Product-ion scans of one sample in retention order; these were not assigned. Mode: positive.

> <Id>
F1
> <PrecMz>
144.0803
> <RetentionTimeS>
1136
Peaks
100.022[19] | 112.026[80] | 113.023[100] | 114.062[23] | 115.030[20] | 126.067[28]

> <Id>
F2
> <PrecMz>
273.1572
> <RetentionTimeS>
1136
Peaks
91.049[46] | 92.058[15] | 95.088[35] | 102.082[11] | 102.962[6] | 103.049[19] | 105.065[58] | 109.134[13]
115.057[27] | 116.052[21] | 117.066[88] | 118.075[19] | 119.086[14] | 121.110[15] | 129.076[8] | 130.058[14]
133.094[19] | 135.089[9] | 138.061[8] | 140.076[19] | 142.072[11] | 143.070[64] | 144.082[100] | 145.098[15]
147.109[13] | 156.092[12] | 206.079[6] | 254.149[10] | 271.184[12]

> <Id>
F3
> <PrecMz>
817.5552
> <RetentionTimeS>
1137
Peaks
323.215[5] | 393.137[5] | 420.272[100] | 421.270[52] | 422.277[11]

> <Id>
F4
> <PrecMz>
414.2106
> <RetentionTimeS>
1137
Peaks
91.048[25] | 103.044[22] | 105.067[100] | 106.071[22] | 111.037[50] | 117.068[27] | 119.092[23] | 121.060[24]
123.078[26] | 130.062[43] | 135.118[28] | 136.062[22] | 152.066[32] | 271.050[25] | 273.132[31] | 279.201[26]
284.026[24] | 284.138[33] | 289.305[26] | 296.150[34] | 301.201[23] | 302.229[22] | 310.159[57] | 318.123[24]
334.310[25] | 337.134[25] | 338.277[56] | 354.111[59] | 355.109[39] | 357.119[25] | 369.179[24] | 371.175[25]
386.232[28] | 395.290[24] | 396.273[22] | 397.155[25]

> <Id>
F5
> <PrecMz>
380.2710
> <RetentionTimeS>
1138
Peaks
105.069[74] | 107.080[65] | 110.057[100] | 121.091[36] | 203.071[37] | 260.125[48] | 266.189[46] | 277.131[57]
285.186[48] | 286.191[48] | 291.204[46] | 293.045[54] | 294.094[55] | 295.217[36] | 297.052[39] | 302.006[45]
302.132[38] | 304.203[41] | 307.042[45] | 322.130[49] | 323.131[74] | 328.128[37] | 332.196[59] | 334.296[48]
335.174[45] | 335.271[41] | 336.180[63] | 337.039[73] | 337.129[43] | 354.224[37] | 360.179[41] | 361.198[39]
362.791[46] | 368.315[38] | 378.177[96] | 378.306[48]

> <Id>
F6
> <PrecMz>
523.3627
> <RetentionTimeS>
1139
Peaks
100.082[16] | 105.065[27] | 107.092[16] | 115.050[17] | 267.099[15] | 281.050[18] | 288.101[23] | 295.217[17]
300.076[15] | 303.111[22] | 309.093[18] | 312.269[17] | 318.269[15] | 328.186[16] | 337.057[15] | 339.050[15]
343.186[19] | 353.241[27] | 354.242[24] | 362.137[15] | 366.232[15] | 371.249[100] | 372.273[33] | 374.098[23]
378.147[20] | 395.125[15] | 409.218[15] | 415.314[16] | 420.113[15] | 436.109[19] | 446.479[16] | 462.319[15]
473.263[16] | 512.364[15] | 521.198[46] | 521.401[26]

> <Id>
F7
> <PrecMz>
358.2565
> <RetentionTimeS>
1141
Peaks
119.033[5] | 121.050[3] | 128.057[4] | 136.057[11] | 137.047[3] | 137.087[3] | 155.075[3] | 157.063[3]
255.085[5] | 272.141[5] | 275.229[3] | 281.091[10] | 282.098[12] | 283.101[7] | 290.096[5] | 290.198[54]
291.204[4] | 296.228[3] | 299.139[4] | 301.090[5] | 302.197[20] | 303.204[5] | 305.240[3] | 307.214[3]
309.095[3] | 310.095[24] | 311.096[15] | 312.098[3] | 317.168[4] | 328.111[9] | 328.232[3] | 329.103[4]
338.098[3] | 339.092[7] | 356.104[23] | 358.254[100]

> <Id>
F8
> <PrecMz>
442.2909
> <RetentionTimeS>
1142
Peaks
103.052[53] | 105.065[81] | 107.064[44] | 109.104[43] | 112.075[43] | 116.069[100] | 120.090[43] | 121.101[43]
137.086[43] | 266.169[58] | 271.008[54] | 278.023[43] | 287.100[43] | 292.225[47] | 299.136[50] | 325.167[55]
325.250[40] | 329.235[96] | 335.099[44] | 336.294[62] | 340.125[48] | 353.239[79] | 356.169[40] | 364.284[54]
366.294[65] | 367.246[46] | 380.288[62] | 381.283[54] | 382.334[44] | 398.279[54] | 422.240[62] | 425.226[64]
425.343[78] | 426.072[54] | 427.215[55] | 440.275[44]

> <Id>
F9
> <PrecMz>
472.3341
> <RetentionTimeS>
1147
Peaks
94.054[5] | 97.053[5] | 102.048[8] | 117.083[6] | 129.066[9] | 130.069[5] | 170.086[5] | 271.120[5]
277.139[5] | 296.220[17] | 299.325[5] | 306.214[6] | 313.244[32] | 314.249[5] | 317.186[5] | 323.229[50]
324.239[14] | 326.163[6] | 327.956[5] | 336.250[8] | 341.243[100] | 342.252[24] | 342.357[7] | 344.232[4]
350.130[5] | 366.120[5] | 396.309[23] | 402.070[5] | 403.078[5] | 434.232[5] | 437.291[6] | 439.279[7]
440.216[5] | 454.466[5] | 455.336[4] | 470.147[9]

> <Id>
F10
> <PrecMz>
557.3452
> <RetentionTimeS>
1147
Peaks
99.024[18] | 105.070[100] | 106.070[33] | 130.061[20] | 134.062[19] | 144.076[19] | 157.115[19] | 249.188[22]
255.055[19] | 269.147[18] | 271.157[21] | 272.118[22] | 273.118[20] | 285.127[31] | 286.187[19] | 293.012[18]
302.128[32] | 305.019[23] | 305.129[18] | 309.210[31] | 312.132[20] | 332.083[18] | 335.144[18] | 354.144[20]
357.119[21] | 369.029[20] | 369.303[18] | 373.152[22] | 391.166[56] | 402.177[33] | 423.184[20] | 480.284[19]
536.297[21] | 540.393[22] | 541.378[23] | 555.229[42]

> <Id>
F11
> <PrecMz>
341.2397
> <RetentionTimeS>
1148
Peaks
93.069[57] | 105.068[42] | 109.062[35] | 117.062[28] | 119.063[80] | 127.098[45] | 131.075[100] | 135.124[45]
144.078[51] | 152.157[68] | 261.259[62] | 266.101[39] | 277.259[54] | 279.171[50] | 280.056[26] | 280.251[50]
282.099[72] | 289.162[39] | 293.203[43] | 297.094[30] | 298.189[54] | 299.125[43] | 302.993[42] | 305.203[59]
307.165[41] | 308.220[36] | 309.196[55] | 313.084[47] | 314.984[32] | 322.155[30] | 323.157[42] | 323.238[46]
324.194[66] | 325.281[55] | 326.106[35] | 339.238[59]

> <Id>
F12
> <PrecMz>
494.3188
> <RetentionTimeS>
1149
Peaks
97.070[5] | 105.069[18] | 106.066[6] | 133.058[5] | 260.085[6] | 274.135[5] | 277.992[5] | 280.193[5]
283.160[5] | 291.240[5] | 315.078[5] | 335.231[5] | 336.181[8] | 352.247[7] | 355.063[5] | 355.266[5]
380.296[6] | 381.300[6] | 382.223[5] | 389.041[5] | 395.974[5] | 407.129[6] | 410.274[5] | 411.255[5]
415.085[5] | 425.292[7] | 435.350[5] | 440.325[6] | 447.235[5] | 458.257[5] | 459.235[6] | 474.268[5]
476.229[5] | 477.326[5] | 492.385[6] | 494.315[100]

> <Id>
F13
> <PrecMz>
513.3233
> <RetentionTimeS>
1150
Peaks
91.051[5] | 102.084[6] | 105.067[100] | 106.076[18] | 116.072[7] | 119.078[7] | 121.058[9] | 130.051[6]
144.070[6] | 166.084[5] | 264.144[8] | 266.114[6] | 269.152[12] | 271.238[6] | 276.026[6] | 278.153[6]
301.147[6] | 309.194[8] | 311.130[7] | 313.146[8] | 324.153[7] | 334.241[6] | 357.109[7] | 358.250[6]
366.209[6] | 380.184[6] | 396.186[6] | 398.236[6] | 441.191[6] | 451.287[6] | 468.206[6] | 473.462[6]
496.255[6] | 497.378[6] | 504.140[6] | 511.269[12]

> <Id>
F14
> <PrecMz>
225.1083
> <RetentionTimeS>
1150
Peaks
92.051[4] | 103.074[5] | 114.102[5] | 115.053[100] | 116.058[22] | 117.057[4] | 120.083[9] | 132.065[4]
140.054[8] | 141.059[13] | 142.090[4] | 150.118[6] | 152.058[5] | 153.073[5] | 168.067[15] | 169.085[6]
178.061[4] | 205.074[10] | 206.082[11] | 207.081[4]

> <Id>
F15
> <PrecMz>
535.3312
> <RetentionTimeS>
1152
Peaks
93.066[15] | 105.064[43] | 107.084[16] | 111.061[28] | 126.058[17] | 130.061[21] | 191.145[16] | 279.173[35]
295.219[22] | 297.137[100] | 304.099[18] | 309.223[15] | 333.232[17] | 355.247[18] | 365.332[75] | 366.311[36]
383.336[70] | 384.238[15] | 384.346[54] | 389.201[17] | 399.303[20] | 401.352[41] | 419.363[29] | 423.175[16]
436.369[32] | 446.157[25] | 454.390[16] | 461.252[18] | 468.145[15] | 469.106[17] | 479.276[16] | 481.311[27]
503.309[19] | 517.197[16] | 526.765[17] | 533.228[31]

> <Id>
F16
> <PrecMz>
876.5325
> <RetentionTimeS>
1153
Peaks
100.072[73] | 105.067[85] | 132.090[69] | 147.058[67] | 299.117[79] | 308.997[77] | 319.069[71] | 320.780[71]
329.285[75] | 337.113[65] | 348.170[92] | 357.304[71] | 364.070[79] | 365.088[79] | 391.306[67] | 401.067[71]
431.264[77] | 437.281[71] | 455.193[92] | 455.341[85] | 475.221[77] | 485.190[83] | 489.271[67] | 494.309[77]
544.193[83] | 545.149[69] | 545.378[67] | 559.212[100] | 581.182[77] | 588.193[85] | 647.433[98] | 664.214[77]
693.103[67] | 772.477[71] | 864.358[98] | 876.542[73]

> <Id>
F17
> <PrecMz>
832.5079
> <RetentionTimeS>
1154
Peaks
105.068[49] | 131.108[12] | 144.070[10] | 257.128[9] | 271.157[11] | 275.144[12] | 279.095[10] | 285.250[17]
300.248[16] | 318.045[10] | 324.076[10] | 341.252[12] | 353.202[12] | 354.122[9] | 366.142[13] | 382.168[10]
395.337[9] | 440.211[10] | 448.965[10] | 463.238[11] | 472.043[10] | 494.318[16] | 543.400[10] | 545.342[12]
582.173[10] | 611.224[11] | 622.175[13] | 623.179[10] | 672.333[11] | 730.298[11] | 773.212[16] | 815.458[29]
816.498[24] | 817.478[10] | 827.783[10] | 832.512[100]

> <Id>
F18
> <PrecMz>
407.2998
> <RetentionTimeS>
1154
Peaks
95.045[15] | 117.074[18] | 119.083[15] | 123.040[21] | 130.062[18] | 131.085[20] | 144.123[19] | 239.188[16]
274.040[15] | 283.184[16] | 289.083[14] | 301.082[18] | 304.212[20] | 309.146[14] | 310.229[19] | 318.112[16]
319.264[14] | 330.210[14] | 337.232[14] | 338.130[14] | 338.243[15] | 338.361[20] | 339.257[14] | 345.157[21]
352.425[15] | 353.212[19] | 355.266[100] | 357.287[14] | 358.328[16] | 366.229[15] | 371.265[21] | 372.275[15]
373.269[51] | 380.406[18] | 389.222[18] | 405.209[18]

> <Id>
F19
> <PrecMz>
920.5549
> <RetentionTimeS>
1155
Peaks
267.086[49] | 273.151[62] | 292.125[85] | 305.089[64] | 327.131[48] | 353.060[55] | 356.093[48] | 360.069[54]
381.220[51] | 385.076[46] | 388.204[62] | 399.067[65] | 411.172[43] | 415.155[43] | 433.363[75] | 447.209[64]
452.315[49] | 454.173[46] | 460.260[62] | 463.228[58] | 465.192[51] | 486.157[51] | 494.309[43] | 501.300[59]
506.170[45] | 516.105[46] | 516.341[46] | 545.369[46] | 557.786[68] | 565.230[67] | 574.139[67] | 671.711[100]
727.816[62] | 810.286[58] | 871.319[51] | 904.416[48]

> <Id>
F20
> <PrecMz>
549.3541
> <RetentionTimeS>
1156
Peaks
105.067[5] | 107.081[8] | 133.061[6] | 295.243[5] | 321.253[9] | 339.266[26] | 340.267[6] | 368.300[6]
396.288[100] | 397.289[30] | 456.299[5] | 471.325[73] | 472.320[21] | 473.335[4] | 531.331[9] | 532.353[6]

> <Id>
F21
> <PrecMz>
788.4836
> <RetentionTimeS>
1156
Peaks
105.069[26] | 106.071[11] | 123.116[5] | 131.095[5] | 144.079[6] | 147.080[5] | 262.102[6] | 290.207[6]
313.235[5] | 329.163[6] | 345.095[5] | 348.147[5] | 355.193[6] | 373.286[6] | 383.142[5] | 390.247[5]
401.199[6] | 405.188[5] | 415.240[6] | 425.856[5] | 431.190[5] | 460.221[5] | 461.014[5] | 485.280[8]
491.262[5] | 542.193[6] | 603.522[8] | 658.295[6] | 705.949[6] | 717.250[5] | 752.809[6] | 771.453[30]
772.456[19] | 773.462[9] | 774.099[6] | 788.474[100]

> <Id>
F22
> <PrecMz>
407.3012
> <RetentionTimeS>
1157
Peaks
94.045[19] | 100.072[23] | 105.065[60] | 117.060[41] | 118.061[36] | 123.077[21] | 131.074[18] | 134.042[26]
143.091[19] | 145.099[19] | 157.119[21] | 250.108[48] | 267.176[21] | 268.080[24] | 271.884[23] | 279.116[22]
288.255[18] | 289.135[19] | 292.118[19] | 304.319[22] | 306.195[18] | 307.037[24] | 319.075[18] | 324.210[24]
327.870[18] | 342.268[21] | 346.132[20] | 355.274[100] | 356.274[28] | 373.255[32] | 374.269[21] | 375.454[18]
387.134[19] | 389.279[19] | 390.120[20] | 405.254[29]

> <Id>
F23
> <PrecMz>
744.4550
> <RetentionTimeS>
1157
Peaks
101.049[4] | 103.047[6] | 105.068[42] | 117.073[4] | 127.043[3] | 269.154[6] | 295.170[5] | 299.027[4]
309.198[4] | 310.187[3] | 314.175[4] | 339.173[4] | 344.249[7] | 346.180[5] | 355.203[4] | 371.185[4]
378.249[10] | 381.160[5] | 388.210[9] | 400.143[4] | 401.152[4] | 430.226[4] | 447.202[4] | 494.157[5]
502.213[5] | 536.265[4] | 563.251[4] | 625.414[5] | 639.400[4] | 705.848[4] | 727.435[24] | 728.428[10]
729.437[9] | 742.233[4] | 742.429[5] | 744.453[100]

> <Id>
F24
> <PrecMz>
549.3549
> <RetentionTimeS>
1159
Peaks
105.065[5] | 295.234[8] | 297.211[4] | 321.261[9] | 339.268[22] | 369.306[4] | 396.289[100] | 397.290[28]
398.299[6] | 456.318[4] | 471.320[74] | 472.325[25] | 473.340[7] | 531.336[19] | 532.346[6]

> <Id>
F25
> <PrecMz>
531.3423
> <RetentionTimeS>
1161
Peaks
104.050[39] | 105.071[89] | 173.136[34] | 189.010[34] | 273.096[44] | 275.163[50] | 277.174[39] | 283.109[36]
298.167[32] | 299.259[52] | 301.148[45] | 302.098[32] | 307.171[39] | 310.087[39] | 311.170[33] | 321.162[32]
322.101[36] | 323.031[34] | 328.208[33] | 329.185[55] | 330.190[33] | 339.278[33] | 340.285[45] | 349.063[48]
351.186[33] | 382.196[35] | 383.338[100] | 396.145[34] | 399.102[46] | 399.219[42] | 401.351[36] | 404.287[34]
446.192[34] | 452.353[41] | 500.225[33] | 529.151[48]

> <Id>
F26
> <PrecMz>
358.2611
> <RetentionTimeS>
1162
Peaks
93.066[4] | 95.083[5] | 105.067[5] | 109.106[7] | 111.081[3] | 115.053[7] | 116.066[16] | 117.068[9]
135.114[3] | 136.057[14] | 265.077[3] | 269.195[3] | 285.226[3] | 287.148[3] | 290.052[4] | 290.200[66]
291.199[10] | 292.274[5] | 293.277[3] | 302.197[31] | 302.320[3] | 303.223[7] | 312.080[3] | 314.216[4]
316.141[4] | 325.273[3] | 329.094[9] | 338.269[55] | 339.269[28] | 340.296[4] | 341.217[7] | 342.137[4]
342.299[3] | 342.403[3] | 355.436[3] | 358.256[100]

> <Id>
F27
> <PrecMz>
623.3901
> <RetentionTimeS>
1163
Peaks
105.069[100] | 106.071[30] | 121.067[90] | 130.063[65] | 155.070[31] | 218.027[30] | 250.102[27] | 269.153[33]
285.228[25] | 292.254[33] | 301.198[31] | 304.089[61] | 320.087[31] | 331.019[27] | 343.303[33] | 352.157[30]
369.242[27] | 386.149[30] | 387.161[36] | 401.238[30] | 430.097[30] | 430.227[31] | 450.294[38] | 470.267[27]
518.436[29] | 524.184[40] | 566.315[27] | 573.317[26] | 589.223[28] | 594.237[27] | 603.307[37] | 604.304[33]
605.324[28] | 608.295[27] | 620.503[31] | 621.321[68]

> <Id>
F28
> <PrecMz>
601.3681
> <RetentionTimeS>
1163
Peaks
91.055[16] | 105.068[100] | 106.067[19] | 112.070[15] | 117.076[13] | 119.089[14] | 121.057[23] | 144.076[22]
164.110[17] | 255.112[15] | 273.114[16] | 285.119[17] | 307.113[16] | 317.123[16] | 325.153[14] | 327.157[21]
329.202[18] | 337.122[23] | 348.165[16] | 353.217[22] | 354.092[15] | 356.256[17] | 371.239[19] | 376.296[14]
391.318[16] | 405.283[18] | 415.237[15] | 425.214[16] | 439.204[15] | 469.329[19] | 470.167[14] | 487.222[22]
526.245[14] | 538.217[15] | 581.326[19] | 599.284[31]

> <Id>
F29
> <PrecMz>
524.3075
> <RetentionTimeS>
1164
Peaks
91.057[22] | 105.064[46] | 109.107[11] | 144.069[9] | 269.148[11] | 277.263[13] | 298.156[9] | 303.133[11]
323.248[9] | 330.107[9] | 334.145[13] | 337.267[9] | 339.260[10] | 345.117[10] | 349.060[12] | 352.255[10]
361.168[12] | 368.184[11] | 371.156[10] | 371.250[14] | 380.147[18] | 382.241[9] | 411.211[14] | 424.359[15]
437.188[13] | 455.307[16] | 464.282[100] | 465.291[32] | 466.280[26] | 471.309[9] | 489.326[10] | 491.314[9]
493.272[9] | 507.245[14] | 508.205[11] | 522.379[18]

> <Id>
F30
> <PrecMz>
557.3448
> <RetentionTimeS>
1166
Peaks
103.061[9] | 105.067[100] | 106.068[10] | 121.062[31] | 126.029[7] | 141.109[17] | 142.124[7] | 144.053[9]
145.094[7] | 269.149[12] | 270.141[11] | 273.090[9] | 277.076[8] | 295.157[8] | 297.166[10] | 314.184[11]
337.209[14] | 347.260[9] | 354.261[8] | 371.230[9] | 388.294[7] | 415.192[11] | 441.246[9] | 456.238[26]
457.234[13] | 462.196[7] | 464.283[19] | 468.232[9] | 480.783[7] | 529.326[9] | 530.323[7] | 533.302[7]
538.326[9] | 541.095[7] | 555.175[9] | 555.328[15]

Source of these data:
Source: Bacillus
Instrument: micrOTOF-Q II
Extract: ethyl acetate
Setting: marine, Antarctica
Material: bacterial culture extract
Insecticidal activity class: C
Method: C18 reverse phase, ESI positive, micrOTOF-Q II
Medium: A1 liquid medium
Title: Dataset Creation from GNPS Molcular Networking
